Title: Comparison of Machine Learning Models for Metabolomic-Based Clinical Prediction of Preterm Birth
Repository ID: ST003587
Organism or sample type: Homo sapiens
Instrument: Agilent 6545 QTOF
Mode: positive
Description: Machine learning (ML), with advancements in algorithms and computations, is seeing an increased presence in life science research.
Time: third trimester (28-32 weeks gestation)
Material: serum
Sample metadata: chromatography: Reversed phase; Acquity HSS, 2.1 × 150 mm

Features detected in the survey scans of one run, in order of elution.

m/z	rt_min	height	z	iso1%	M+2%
215.069	1.37	2.5e3	-	-	-
200.089	1.38	2.9e3	-	-	-
229.067	1.39	3.7e3	-	-	-
176.066	1.39	1.7e3	-	-	-
216.049	1.39	1.5e3	-	-	-
134.107	1.40	1.9e3	-	-	-
259.024	1.40	1.3e3	-	-	-
213.036	1.40	6.8e2	-	-	-
139.979	1.40	6.0e2	-	-	-
269.053	1.42	3.2e3	-	-	-
286.044	1.42	9.4e2	-	-	-
94.504	1.44	1.1e3	-	-	-
85.498	1.45	6.4e2	-	-	-
191.971	1.45	9.0e2	-	-	-
86.517	1.48	2.2e3	-	-	-
163.016	1.49	8.9e2	-	-	-
172.061	1.49	6.5e2	-	-	-
117.054	1.50	1.1e3	-	-	-
219.017	1.50	9.8e2	-	-	-
244.082	1.50	7.8e2	-	-	-
88.932	1.50	1.1e3	-	-	-
311.065	1.50	6.4e2	-	-	-
146.117	1.50	6.3e2	-	-	-
224.127	1.51	6.1e2	-	-	-
143.117	1.52	5.9e2	-	-	-
215.088	1.52	3.1e3	1	11	-
176.029	1.52	9.2e2	-	-	-
312.110	1.53	3.4e3	1	12	-
228.083	1.53	2.7e3	-	-	-
249.027	1.53	1.4e3	-	-	-
162.997	1.53	7.8e2	-	-	-
213.123	1.54	1.6e3	-	-	-
334.091	1.55	6.2e2	-	-	-
201.030	1.55	1.1e3	-	-	-
258.133	1.55	7.5e2	-	-	-
250.104	1.56	1.8e3	-	-	-
137.045	1.56	1.3e3	-	-	-
191.023	1.56	7.8e2	-	-	-
232.026	1.56	7.1e2	-	-	-
269.185	1.56	6.0e2	-	-	-
